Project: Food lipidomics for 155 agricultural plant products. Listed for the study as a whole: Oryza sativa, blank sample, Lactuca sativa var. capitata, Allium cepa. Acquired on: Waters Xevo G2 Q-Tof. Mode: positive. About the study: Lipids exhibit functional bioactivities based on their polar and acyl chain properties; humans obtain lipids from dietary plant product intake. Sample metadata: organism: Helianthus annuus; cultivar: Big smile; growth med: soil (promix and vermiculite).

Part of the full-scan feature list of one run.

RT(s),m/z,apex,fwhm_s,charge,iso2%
625,171.152,4.2e2,2,-,-
625,850.842,3.2e2,3,-,-
626,536.442,5.2e2,3,-,-
626,713.499,4.1e2,3,-,-
626,125.111,4.0e2,4,-,-
626,714.500,1.6e3,8,-,-
626,986.913,1.3e3,2,1,-
626,170.132,1.0e3,4,-,-
626,696.460,5.4e2,2,-,-
626,872.546,4.9e2,2,-,-
626,409.398,3.7e2,1,-,-
626,929.867,3.4e2,2,-,-
626,688.495,8.1e2,3,-,-
626,716.519,5.7e2,2,-,-
626,128.106,3.6e2,3,-,-
627,695.460,6.6e2,4,-,-
627,912.846,6.3e2,4,-,-
627,975.703,5.1e2,2,-,-
627,129.102,3.5e2,1,-,-
627,986.907,9.4e2,3,1,-
627,450.361,7.2e2,1,-,-
627,888.856,7.1e2,4,-,-
627,279.163,5.3e2,2,-,-
627,872.598,4.5e2,4,-,-
627,169.135,6.6e2,4,-,-
627,111.096,4.2e2,2,-,-
627,338.340,3.5e2,3,-,-
627,409.386,6.9e2,3,-,-
628,758.569,5.4e2,4,-,-
628,714.508,1.4e3,3,-,-
628,912.880,5.3e2,1,-,-
628,913.859,5.2e2,3,-,-
628,894.559,4.5e2,2,-,-
628,692.522,3.3e2,2,-,-
628,391.285,1.6e3,24,-,-
629,978.702,6.5e2,1,-,-
629,190.962,5.6e2,5,-,-
629,912.865,6.4e2,3,-,-
629,716.511,5.8e2,3,-,-
629,715.504,5.5e2,3,-,-
629,167.037,4.4e2,2,-,-
629,713.493,3.6e2,2,-,-
630,715.521,6.3e2,4,-,-
630,716.545,4.0e2,4,-,-
630,887.856,7.8e2,2,-,-
630,392.281,3.3e2,3,-,-
630,129.100,4.3e2,5,-,-
630,850.848,3.6e2,1,-,-
631,824.804,6.2e2,2,-,-
631,712.492,1.3e3,10,-,-
631,691.507,6.9e2,3,-,-
631,894.544,4.2e2,3,-,-
632,188.957,9.4e2,8,-,-
632,190.957,6.6e2,3,-,-
632,756.535,3.7e2,2,-,-
632,697.483,3.5e2,2,-,-
633,719.462,3.3e2,2,-,-
633,241.205,4.3e2,3,-,-
633,714.515,1.3e3,3,-,-
633,111.091,6.4e2,4,-,-
633,780.563,5.1e2,2,-,-
633,695.459,4.8e2,2,-,-
633,689.502,3.2e2,2,-,-
633,1012.943,4.5e2,4,-,-
634,715.508,5.8e2,2,-,-
634,872.574,4.8e2,3,-,-
634,986.913,5.5e2,4,-,-
634,169.128,5.5e2,1,-,-
634,1013.956,3.6e2,3,-,-
634,338.334,3.5e2,2,-,-
635,758.577,7.4e2,3,-,-
635,1126.066,6.3e2,3,-,-
635,183.146,6.1e2,3,-,-
635,715.494,5.2e2,3,-,-
635,894.561,3.9e2,4,-,-
635,717.441,3.6e2,2,-,-
635,689.501,3.8e2,2,-,-
635,987.921,4.4e2,1,-,-
635,1126.047,3.8e2,2,-,-
636,688.504,4.8e2,4,-,-
636,128.108,4.8e2,1,-,-
636,758.558,4.7e2,2,-,-
636,851.857,4.6e2,2,-,-
636,171.150,4.3e2,3,-,-
636,1012.930,4.2e2,3,-,-
636,697.481,3.7e2,2,-,-
637,536.447,4.6e2,3,-,-
637,149.931,1.0e3,17,-,-
637,695.472,7.4e2,3,-,-
637,190.948,5.2e2,2,-,-
637,1127.029,5.1e2,1,-,-
637,114.092,4.1e2,1,-,-
637,158.153,3.8e2,2,-,-
637,780.558,3.5e2,2,-,-
637,149.023,9.1e2,6,-,-
637,714.515,9.1e2,3,-,-
637,692.527,7.0e2,1,-,-
637,688.491,5.9e2,4,1,-
638,170.128,1.0e3,13,-,-
638,715.507,6.0e2,1,-,-
638,975.919,5.9e2,3,-,-
638,713.496,4.8e2,2,-,-
638,169.135,5.8e2,2,-,-
638,125.107,5.1e2,2,-,-
638,129.101,5.4e2,5,-,-
638,710.478,4.2e2,2,-,-
639,391.286,1.4e3,5,-,-
639,913.883,1.0e3,5,-,-
639,149.018,6.2e2,2,-,-
639,691.507,5.5e2,3,-,-
639,716.513,4.1e2,3,-,-
639,167.036,3.2e2,1,-,-
639,712.496,9.8e2,5,-,-
639,871.576,9.7e2,2,-,-
639,170.125,7.9e2,2,-,-
639,279.162,3.9e2,1,-,-
640,914.889,4.1e2,3,-,-
640,974.938,3.4e2,4,-,-
640,912.882,1.6e3,5,-,-
640,536.439,5.0e2,4,-,-
640,188.959,7.4e2,4,-,-
640,169.128,5.5e2,2,-,-
640,410.388,4.9e2,3,-,-
640,575.503,4.7e2,5,-,-
640,111.090,4.7e2,2,-,-
640,874.840,3.9e2,1,-,-
640,199.169,3.3e2,4,-,-
641,715.503,9.3e2,1,-,-
641,974.906,3.9e2,3,-,-
641,871.553,3.7e2,2,-,-
641,409.383,1.4e3,8,-,-
641,714.518,8.0e2,2,-,-
641,169.132,5.9e2,2,-,-
641,913.910,5.3e2,2,-,-
641,537.449,4.5e2,1,-,-
641,695.463,7.8e2,2,-,-
641,536.448,7.8e2,1,-,-
641,936.907,4.8e2,1,-,-
641,575.492,3.3e2,1,-,-
642,149.023,1.2e3,4,-,-
642,536.432,4.1e2,5,-,-
642,688.493,7.6e2,5,-,-
642,392.292,5.9e2,2,-,-
642,1130.088,4.6e2,3,-,-
642,575.518,4.2e2,1,-,-
642,719.459,3.6e2,3,-,-
642,712.503,7.0e2,3,-,-
642,692.519,5.7e2,3,-,-
642,758.559,4.1e2,3,-,-
642,1219.940,3.3e2,2,1,-
642,128.106,3.5e2,3,-,-
643,1217.955,1.4e3,5,-,-
643,190.957,1.0e3,5,-,-
643,1216.957,7.4e2,6,-,-
643,169.131,4.3e2,2,-,-
643,167.033,3.6e2,4,-,-
643,338.342,3.2e2,1,-,-
643,759.568,1.0e3,2,-,-
643,691.527,5.3e2,4,-,-
643,756.572,5.1e2,3,-,-
643,778.549,3.8e2,2,-,-
643,1217.935,9.9e2,3,-,-
643,962.916,5.6e2,2,-,-
643,936.920,5.1e2,2,-,-
643,1219.956,4.4e2,2,-,-
643,537.429,4.1e2,2,-,-
643,1169.116,3.4e2,3,-,-
644,575.508,4.9e2,3,-,-
644,697.483,3.5e2,4,-,-
644,1215.943,7.8e2,3,1,-
644,392.288,3.8e2,2,-,-
645,170.125,7.7e2,3,-,-
645,710.476,4.1e2,4,-,-
645,111.092,6.6e2,2,-,-
645,894.540,5.5e2,2,-,-
645,536.441,4.8e2,6,-,-
645,824.811,4.1e2,2,-,-
645,171.149,6.4e2,2,-,-
645,715.512,5.4e2,5,-,-
645,1038.943,4.0e2,2,-,-
646,188.957,9.8e2,5,-,-
646,111.087,5.3e2,2,-,-
646,1039.945,4.6e2,2,-,-
646,962.935,3.3e2,1,-,-
646,1217.979,3.9e2,3,-,-
646,576.507,3.6e2,2,-,-
646,139.122,3.2e2,3,-,-
646,695.466,7.7e2,5,-,-
646,279.159,4.6e2,3,-,-
646,575.517,3.8e2,2,-,-
647,118.087,4.9e2,3,-,-
647,241.197,4.7e2,1,-,-
647,893.550,4.4e2,2,-,-
647,125.108,4.1e2,3,-,-
647,338.344,3.4e2,4,1,-
648,188.960,1.0e3,3,-,-
648,170.128,8.5e2,3,-,-
648,1128.034,5.3e2,2,-,-
648,241.205,3.7e2,1,-,-
648,409.384,4.2e2,3,-,-
